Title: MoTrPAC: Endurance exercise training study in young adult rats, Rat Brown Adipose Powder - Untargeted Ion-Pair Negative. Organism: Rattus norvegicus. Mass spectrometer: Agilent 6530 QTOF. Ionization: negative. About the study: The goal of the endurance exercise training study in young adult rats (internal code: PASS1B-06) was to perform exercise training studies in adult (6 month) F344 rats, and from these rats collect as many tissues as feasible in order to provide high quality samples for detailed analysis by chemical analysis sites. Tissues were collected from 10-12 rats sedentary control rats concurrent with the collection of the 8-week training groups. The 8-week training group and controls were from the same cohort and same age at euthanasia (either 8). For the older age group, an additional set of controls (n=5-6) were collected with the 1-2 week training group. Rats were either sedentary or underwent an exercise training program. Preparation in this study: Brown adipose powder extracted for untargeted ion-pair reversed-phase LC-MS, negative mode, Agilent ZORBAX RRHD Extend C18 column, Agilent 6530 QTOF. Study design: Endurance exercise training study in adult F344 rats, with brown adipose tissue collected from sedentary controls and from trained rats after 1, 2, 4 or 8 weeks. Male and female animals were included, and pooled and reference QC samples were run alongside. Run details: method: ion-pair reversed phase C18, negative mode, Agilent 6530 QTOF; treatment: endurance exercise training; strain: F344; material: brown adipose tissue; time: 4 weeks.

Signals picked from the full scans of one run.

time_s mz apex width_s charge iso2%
436 720.054 9.7e3 6 - -
436 1015.636 9.0e3 5 2 -
436 782.060 8.8e3 7 1 -
436 638.024 6.8e3 11 - -
436 954.614 6.3e3 5 2 -
436 820.091 3.7e3 10 1 -
436 722.057 3.5e3 6 - -
436 603.050 3.3e3 12 - -
436 1023.622 3.1e3 4 - -
436 962.596 2.5e3 5 - -
436 681.074 2.5e3 9 2 -
436 766.086 2.2e3 6 - -
436 718.021 2.1e3 5 - -
436 778.041 2.0e3 11 - -
436 804.042 1.9e3 7 - -
437 726.041 4.8e3 6 - -
437 119.948 3.4e3 5 - -
437 842.072 2.0e3 6 - -
437 1087.135 1.9e3 6 - -
437 334.977 1.9e3 7 - -
438 350.977 2.1e3 24 - -
439 1023.099 3.2e3 9 - -
439 1105.108 2.2e3 7 1 60
439 237.952 2.0e3 29 - -
440 407.022 7.6e3 7 1 -
440 645.096 6.3e3 6 1 -
440 219.978 4.3e3 13 - -
440 385.040 3.6e3 6 - -
440 1029.114 2.7e3 6 - -
440 343.969 2.4e3 33 - -
440 328.059 2.1e3 16 - -
440 1127.090 2.0e3 7 - -
440 222.953 1.9e3 10 - -
441 404.048 7.6e3 8 1 -
441 421.970 4.7e3 7 - -
441 344.026 4.0e3 7 - -
441 420.017 3.5e3 8 - -
441 667.077 2.4e3 6 - -
441 483.962 2.0e3 10 - -
441 437.984 2.0e3 9 - -
441 443.942 1.9e3 12 - -
441 441.999 1.8e3 10 - -
442 502.015 3.4e3 7 1 -
443 234.977 8.8e3 33 1 50
443 426.028 5.7e3 11 - -
443 508.031 3.0e3 10 1 -
443 259.022 2.9e3 7 - -
443 507.976 2.7e3 12 1 -
443 383.984 2.6e3 11 - -
443 382.013 2.4e3 12 - -
443 438.987 2.2e3 13 - -
444 276.942 4.3e3 37 - -
444 416.981 4.1e3 14 - -
444 434.952 3.6e3 10 1 40
444 131.946 3.3e3 25 - -
444 392.965 2.9e3 34 - -
444 538.997 2.3e3 32 - -
444 356.990 2.2e3 23 - -
444 638.969 2.1e3 14 - -
444 478.984 1.9e3 9 - -
444 401.954 1.9e3 12 - -
444 464.987 1.9e3 10 - -
445 305.023 6.2e3 12 - -
445 498.984 5.9e3 13 - -
445 358.948 5.0e3 13 - -
445 522.967 3.8e3 11 - -
445 540.970 2.9e3 9 1 -
445 176.989 2.9e3 12 - -
445 622.974 2.8e3 25 - -
445 511.014 2.5e3 10 - -
445 446.967 2.0e3 7 - -
445 465.984 1.9e3 11 - -
446 340.996 8.7e3 13 - -
446 505.000 8.4e3 13 1 -
446 398.982 6.7e3 15 - -
446 587.003 5.0e3 9 1 -
446 440.966 4.2e3 14 - -
446 115.921 3.9e3 32 - -
446 556.971 3.2e3 12 - -
446 400.979 3.2e3 16 - -
446 347.013 3.2e3 8 - -
446 425.974 2.9e3 13 - -
446 545.015 2.6e3 9 - -
446 562.987 2.4e3 7 - -
446 700.115 2.3e3 6 - -
446 604.973 2.2e3 8 - -
446 364.963 2.1e3 6 - -
447 143.992 5.9e3 13 - -
447 316.979 4.9e3 32 - -
447 100.934 4.4e3 27 - -
447 580.987 4.2e3 13 1 -
447 516.957 4.0e3 12 - -
447 171.986 2.3e3 14 - -
447 258.992 2.1e3 11 - -
447 450.994 2.0e3 9 - -
447 662.989 1.9e3 10 - -
449 384.988 2.1e3 7 - -
450 474.970 3.9e3 29 - -
450 425.000 3.7e3 7 - -
450 113.023 3.1e3 6 - -
450 342.997 2.7e3 6 - -
450 431.016 2.4e3 9 - -
450 507.004 2.2e3 9 - -
450 518.963 2.1e3 8 - -
451 103.004 6.2e3 5 - -
451 437.006 5.1e3 5 - -
451 187.982 5.1e3 7 - -
451 189.009 3.9e3 7 - -
451 502.990 3.2e3 7 - -
451 87.009 2.7e3 9 - -
451 468.989 2.6e3 4 - -
451 548.996 2.4e3 8 - -
451 185.007 2.4e3 5 - -
451 349.012 2.2e3 9 - -
452 606.999 4.3e3 4 - -
452 580.128 3.7e3 5 - -
452 339.009 3.5e3 7 - -
452 439.982 3.4e3 6 - -
452 328.938 2.9e3 6 - -
452 534.980 2.8e3 4 - -
452 413.084 2.7e3 6 - -
452 160.963 2.7e3 6 - -
452 565.985 2.4e3 8 - -
452 711.027 2.3e3 5 - -
452 1024.007 1.8e3 5 - -
452 892.122 1.8e3 9 - -
453 78.960 4.6e3 8 - -
453 254.966 2.8e3 11 - -
453 320.092 2.7e3 5 - -
453 348.971 2.7e3 11 - -
453 432.112 2.6e3 7 - -
453 318.977 2.3e3 33 - -
453 584.987 2.1e3 6 - -
453 914.102 2.0e3 7 1 -
453 450.035 1.9e3 5 - -
454 313.990 6.9e3 9 - -
454 490.987 6.4e3 12 - -
454 408.987 3.9e3 14 - -
454 236.948 3.1e3 10 - -
454 332.997 2.6e3 14 - -
454 330.951 2.1e3 6 - -
455 415.001 5.9e3 11 - -
455 572.989 3.3e3 15 - -
455 524.974 2.2e3 10 - -
455 368.931 1.9e3 13 - -
456 393.018 4.2e3 11 - -
456 430.974 2.2e3 4 - -
456 611.144 2.0e3 35 - -
457 292.991 2.9e3 5 - -
457 473.031 2.1e3 7 - -
458 59.015 8.1e3 36 - -
458 199.023 2.3e3 5 - -
458 467.030 2.0e3 10 - -
458 390.004 1.9e3 11 - -
459 440.965 4.3e3 14 - -
459 456.995 4.0e3 16 - -
459 282.958 3.1e3 32 - -
459 520.985 2.4e3 7 - -
459 103.041 2.2e3 17 - -
459 368.977 2.1e3 9 - -
459 261.030 1.8e3 20 - -
460 387.026 7.1e3 14 - -
460 132.924 6.8e3 16 - -
460 374.993 5.0e3 32 - -
460 390.144 4.3e3 12 1 -
460 598.960 3.3e3 17 1 -
460 176.989 3.3e3 10 - -
460 99.926 3.0e3 29 - -
460 460.190 1.9e3 12 - -
460 215.186 1.9e3 21 - -
460 443.941 1.9e3 12 - -
461 463.013 6.8e3 15 1 -
461 372.171 5.3e3 14 - -
461 296.185 4.6e3 14 - -
461 306.050 4.2e3 5 - -
461 454.174 3.7e3 12 - -
461 522.969 3.6e3 10 - -
461 469.029 3.5e3 14 - -
461 378.188 3.3e3 8 - -
461 425.973 3.3e3 14 - -
461 511.019 2.9e3 12 - -
461 628.991 2.1e3 28 - -
462 305.025 6.9e3 13 - -
462 119.948 2.9e3 11 - -
462 334.978 2.7e3 15 - -
462 546.990 2.6e3 12 - -
462 562.988 2.1e3 20 - -
462 536.177 2.0e3 10 - -
462 662.990 2.0e3 12 - -
462 476.960 1.9e3 12 - -
463 505.002 9.7e3 13 1 -
463 340.996 9.2e3 13 - -
463 480.986 6.4e3 9 - -
463 143.992 5.4e3 14 - -
463 358.949 3.8e3 16 - -
463 409.994 3.5e3 7 - -
463 378.101 3.4e3 6 - -
463 223.021 2.8e3 12 - -
463 507.977 2.8e3 13 - -
463 400.988 2.7e3 7 - -
463 218.007 2.5e3 13 - -
463 464.985 2.4e3 9 - -
463 383.985 2.4e3 18 - -
463 301.981 2.4e3 16 - -
463 382.988 2.3e3 13 - -
463 483.967 2.2e3 15 - -
464 407.018 5.9e3 6 1 -
464 489.024 4.1e3 5 - -
464 511.228 3.1e3 6 - -
464 540.970 2.8e3 10 - -
464 651.038 2.6e3 4 - -
464 299.159 2.5e3 12 - -
464 604.971 2.4e3 14 - -
464 629.053 2.1e3 4 - -
464 491.994 2.0e3 8 - -
464 673.017 1.9e3 4 - -
464 494.200 1.9e3 6 - -
464 522.232 1.9e3 7 - -
464 472.147 1.9e3 16 - -
465 445.009 3.1e3 5 - -
466 341.024 6.7e3 4 1 -
466 438.992 4.2e3 13 - -
466 417.008 2.4e3 6 - -
466 585.040 2.3e3 6 - -
466 356.994 2.2e3 12 - -
466 512.970 2.0e3 7 - -
467 259.023 9.8e3 7 - -
467 343.999 4.7e3 6 - -
467 363.006 3.3e3 9 - -
467 401.957 2.2e3 14 - -
468 429.017 3.8e3 10 - -
468 200.955 3.5e3 7 - -
468 451.003 3.1e3 5 - -
468 348.963 2.4e3 5 - -
469 96.970 6.1e3 10 - -
469 168.991 5.0e3 7 - -
469 253.969 4.0e3 6 - -
469 279.915 2.8e3 5 - -
469 445.950 2.3e3 6 - -
470 360.973 6.0e3 5 - -
470 326.981 2.0e3 14 - -
472 583.058 7.1e3 6 - -
472 599.986 3.2e3 6 1 -
472 268.917 2.9e3 9 - -
472 706.991 2.5e3 8 - -
472 82.955 2.2e3 4 - -
473 427.014 8.5e3 7 1 -
473 861.026 6.3e3 5 1 11
473 511.037 4.9e3 5 1 -
473 1185.059 4.6e3 6 1 -
473 78.960 3.6e3 12 - -
473 1031.028 3.3e3 6 1 -
473 505.975 3.2e3 5 - -
473 449.057 2.6e3 5 - -
473 855.006 2.1e3 4 1 -
474 423.970 7.9e3 7 - -
474 429.988 7.1e3 6 - -
474 1009.048 6.9e3 6 1 18
474 503.000 6.3e3 6 1 -
474 486.967 6.2e3 6 1 -
474 1163.081 5.6e3 5 1 -
474 441.946 4.8e3 5 - -
474 438.970 4.6e3 7 1 -
474 685.013 4.4e3 7 - -
474 691.028 4.1e3 6 1 -
474 481.016 3.6e3 6 - -
474 1100.045 3.5e3 6 - -
474 302.004 3.4e3 6 - -
474 509.016 3.0e3 6 - -
474 745.032 2.9e3 6 - -
474 1094.024 2.8e3 7 - -
474 508.951 2.7e3 6 - -
474 280.023 2.7e3 6 - -
474 553.047 2.4e3 7 - -
474 832.985 2.3e3 7 1 -
474 527.959 2.2e3 6 - -
474 442.987 2.1e3 6 - -
474 1116.009 2.1e3 5 - -
474 789.002 2.0e3 6 - -
475 982.990 9.2e3 13 1 -
475 386.024 7.3e3 6 - -
475 748.007 5.9e3 6 1 -
475 769.989 2.9e3 7 - -
475 767.022 2.9e3 6 - -
475 483.993 2.4e3 6 - -
475 211.001 2.0e3 6 - -
476 524.982 3.2e3 7 - -
476 789.074 2.7e3 4 - -
479 214.166 4.0e3 5 - -
479 708.018 3.9e3 4 1 -
479 1056.041 3.5e3 5 1 -
479 1019.053 2.3e3 4 - -
479 234.960 2.1e3 5 - -
479 141.008 1.9e3 5 - -
480 982.923 9.7e3 7 - -
480 1034.060 4.3e3 5 1 -
480 59.010 2.3e3 5 - -
480 782.063 2.3e3 4 - -
480 1071.053 1.9e3 4 1 -
481 410.006 8.7e3 5 - -
481 717.018 6.1e3 5 1 -
481 817.000 6.0e3 5 1 -
481 1102.032 5.7e3 4 - -
481 1043.060 5.3e3 5 - -
481 979.948 5.1e3 5 - -
481 434.041 3.8e3 5 - -
481 532.008 3.3e3 12 1 -
481 1065.042 3.1e3 4 - -
481 517.002 3.0e3 4 - -
481 1049.070 2.9e3 5 1 -
481 78.954 2.7e3 5 - -
481 910.560 2.5e3 4 - -
481 466.003 2.4e3 5 - -
481 525.952 2.3e3 4 - -
481 450.994 1.8e3 4 - -
482 832.010 7.8e3 5 - -
482 461.944 5.3e3 4 - -
482 810.983 4.8e3 4 1 -
482 462.963 4.2e3 4 - -
482 444.980 4.1e3 5 - -
482 1084.068 3.6e3 3 - -
482 763.009 2.8e3 4 - -
482 899.067 2.6e3 3 - -
482 531.968 2.3e3 5 - -
482 797.073 2.3e3 4 - -
482 1134.045 2.1e3 4 - -
482 385.008 2.1e3 4 - -
482 718.066 2.0e3 5 - -
485 448.030 3.5e3 4 - -
485 826.051 2.5e3 4 - -
485 369.021 2.1e3 3 - -
486 324.033 2.3e3 5 - -
487 381.009 2.9e3 25 1 -
489 383.983 2.4e3 22 - -
490 141.017 2.7e3 24 - -
490 611.145 2.0e3 8 - -
491 214.182 4.5e3 15 - -
493 143.992 2.8e3 25 - -
494 425.971 1.9e3 16 - -
495 243.900 2.0e3 20 - -
496 161.914 3.9e3 24 - -
497 299.006 3.9e3 25 - -
497 234.976 2.4e3 16 - -
499 222.952 2.8e3 21 - -
499 134.047 2.6e3 5 - -
500 219.978 3.4e3 25 - -
501 225.927 4.4e3 20 - -
501 59.015 3.0e3 27 - -
502 434.072 6.0e3 6 1 -
504 116.928 2.9e3 11 - -
504 301.980 1.8e3 17 - -
505 217.003 5.7e3 26 - -
505 358.198 2.1e3 11 - -
507 335.065 8.2e3 5 1 -
508 321.048 2.9e3 6 - -
508 115.921 1.9e3 4 - -
509 682.128 5.0e3 5 - -
509 680.113 3.8e3 5 - -
510 510.062 5.6e3 12 1 -
510 737.083 4.3e3 9 1 -
510 1100.115 3.7e3 9 1 -
510 526.029 3.5e3 12 - -
510 668.114 3.5e3 6 - -
510 1027.175 2.7e3 6 1 -
510 360.074 2.6e3 8 - -
510 453.017 2.3e3 13 - -
510 1118.086 2.1e3 9 - -
511 504.045 7.4e3 10 - -
511 791.088 6.6e3 9 1 -
511 707.136 5.1e3 6 - -
511 1096.102 4.9e3 7 - -
511 461.997 4.4e3 10 1 41
511 1070.150 3.7e3 7 2 -
511 670.095 3.3e3 9 1 -
511 1081.139 3.2e3 7 1 -
511 896.617 3.1e3 7 2 -
511 1077.182 2.9e3 8 - -
511 464.975 2.4e3 11 - -
511 63.535 2.3e3 4 - -
511 712.093 2.0e3 5 - -
511 609.131 2.0e3 6 - -
511 1081.643 2.0e3 8 2 -
512 361.075 9.6e3 7 - -
512 1062.667 7.8e3 7 1 -
512 78.960 6.6e3 7 - -
512 59.959 6.4e3 4 - -
512 1073.156 5.2e3 7 2 -
512 1059.160 3.8e3 7 2 -
512 885.625 3.5e3 6 2 -
512 59.802 3.2e3 4 - -
512 61.063 3.2e3 4 - -
512 63.455 3.2e3 6 - -
512 211.002 3.2e3 10 - -
512 60.011 3.2e3 3 - -
512 60.117 3.1e3 4 - -
512 59.882 3.0e3 5 - -
512 888.634 3.0e3 7 - -
512 61.697 2.9e3 6 - -
512 1098.100 2.9e3 8 - -
512 61.617 2.9e3 5 - -
